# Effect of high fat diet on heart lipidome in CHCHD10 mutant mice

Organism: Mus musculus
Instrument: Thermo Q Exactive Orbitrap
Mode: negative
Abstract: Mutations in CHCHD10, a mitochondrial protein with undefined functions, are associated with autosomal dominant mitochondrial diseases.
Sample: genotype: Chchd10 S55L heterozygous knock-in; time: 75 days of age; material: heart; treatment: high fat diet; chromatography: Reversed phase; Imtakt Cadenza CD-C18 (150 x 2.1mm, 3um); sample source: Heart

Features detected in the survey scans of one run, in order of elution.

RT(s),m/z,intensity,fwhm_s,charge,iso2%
1174,1526.0949,2.5e5,8,1,-
1174,736.5709,2.5e5,9,1,-
1174,1518.0893,2.4e5,9,1,-
1174,1537.1360,2.0e5,6,-,-
1174,839.5588,1.8e5,21,-,-
1174,1186.8509,1.8e5,8,-,-
1174,326.1875,1.6e5,7,-,-
1174,798.5626,1.3e5,7,-,-
1174,848.5186,1.2e5,5,-,-
1174,764.5252,1.1e5,5,-,-
1174,265.1476,9.9e4,12,-,-
1174,453.2870,9.8e4,5,-,-
1174,846.5539,8.9e4,9,-,-
1175,750.0037,1.4e5,8,-,-
1175,1367.9697,1.2e5,6,-,-
1177,874.5773,5.6e5,10,1,-
1177,746.5737,2.9e5,10,-,-
1177,1531.1488,2.7e5,16,-,-
1177,750.6355,2.6e5,11,-,-
1177,1563.1554,2.5e5,11,-,-
1177,1381.8568,2.4e5,10,1,-
1177,703.5394,2.1e5,7,-,-
1177,750.6550,1.5e5,6,-,-
1178,1554.1428,4.5e5,13,1,80
1178,1488.1382,3.3e5,8,1,52
1178,870.6209,2.4e5,15,-,-
1178,776.4864,1.9e5,6,-,-
1179,986.1706,4.1e5,6,2,-
1180,1365.9755,5.8e5,511,1,-
1180,916.5710,4.3e5,13,1,-
1180,833.2456,4.0e5,15,1,-
1180,909.6420,3.9e5,25,-,-
1180,1509.1719,3.5e5,7,1,-
1180,962.5675,3.3e5,10,-,-
1180,208.4051,3.1e5,10,-,-
1180,1562.1497,2.9e5,13,-,-
1180,884.5769,2.8e5,13,-,-
1180,1379.9723,2.5e5,5,2,-
1180,876.5915,2.1e5,8,-,-
1180,973.6885,1.7e5,9,1,-
1180,1578.1506,1.4e5,8,-,-
1181,831.9909,2.8e5,11,-,-
1181,1532.1482,1.6e5,10,-,-
1181,208.2799,1.4e5,8,-,-
1181,1037.5888,1.4e5,9,-,-
1182,831.9731,2.8e5,13,2,-
1182,833.2243,2.5e5,9,2,-
1182,650.9509,8.3e4,16,-,-
1183,601.5165,1.9e5,10,-,-
1183,1562.2562,1.8e5,6,1,-
1183,208.0312,5.2e4,7,-,-
1185,820.6197,6.1e5,12,1,-
1185,793.5997,4.4e5,12,-,-
1185,1355.8419,4.1e5,10,1,36
1185,866.6290,3.3e5,21,-,-
1185,968.5835,1.6e5,30,-,-
1185,1572.9353,1.3e5,3,-,-
1185,980.5356,1.1e5,11,-,-
1185,676.5293,9.6e4,6,-,-
1185,200.9099,5.6e4,9,-,-
1186,892.6065,1.2e5,7,-,-
1187,1553.2010,3.1e5,8,1,57
1187,798.6029,2.5e5,5,-,-
1187,923.6465,2.2e5,16,1,-
1187,864.5639,2.1e5,10,-,-
1187,852.6037,1.1e5,14,-,-
1188,1214.7606,3.8e5,13,-,-
1188,1590.1482,2.2e5,9,1,-
1188,906.6258,1.3e5,15,-,-
1188,1574.1503,1.2e5,8,-,-
1188,878.5338,8.1e4,12,-,-
1188,1573.9377,7.1e4,7,-,-
1189,1514.1528,4.2e5,9,1,48
1189,1485.1746,1.7e5,7,1,-
1189,857.5655,1.7e5,10,-,-
1189,1542.1750,1.6e5,9,1,-
1189,1234.7368,1.2e5,14,-,-
1189,770.6253,1.1e5,6,-,-
1189,1537.2037,9.8e4,9,-,-
1189,873.6559,9.0e4,12,-,-
1189,845.6322,8.6e4,16,-,-
1189,214.6586,8.2e4,9,-,-
1190,848.5965,5.0e5,13,-,-
1190,1522.1223,3.8e5,8,1,40
1190,858.7099,2.0e5,10,-,-
1190,1511.1904,1.9e5,10,1,-
1190,1579.2178,1.8e5,6,1,-
1190,879.5475,1.6e5,14,1,-
1190,924.5292,8.5e4,12,-,-
1190,841.5714,7.5e4,10,-,-
1191,587.5014,1.4e5,10,-,-
1191,664.5148,1.2e5,10,1,-
1191,1547.1222,1.1e5,16,1,-
1191,942.5849,1.1e5,12,-,-
1191,872.6527,9.9e4,15,-,-
1191,575.5011,9.1e4,9,-,-
1191,1173.7358,8.6e4,10,-,-
1191,988.6955,6.0e4,6,-,-
1193,1237.7625,3.8e5,25,-,-
1193,866.5911,3.4e5,14,1,-
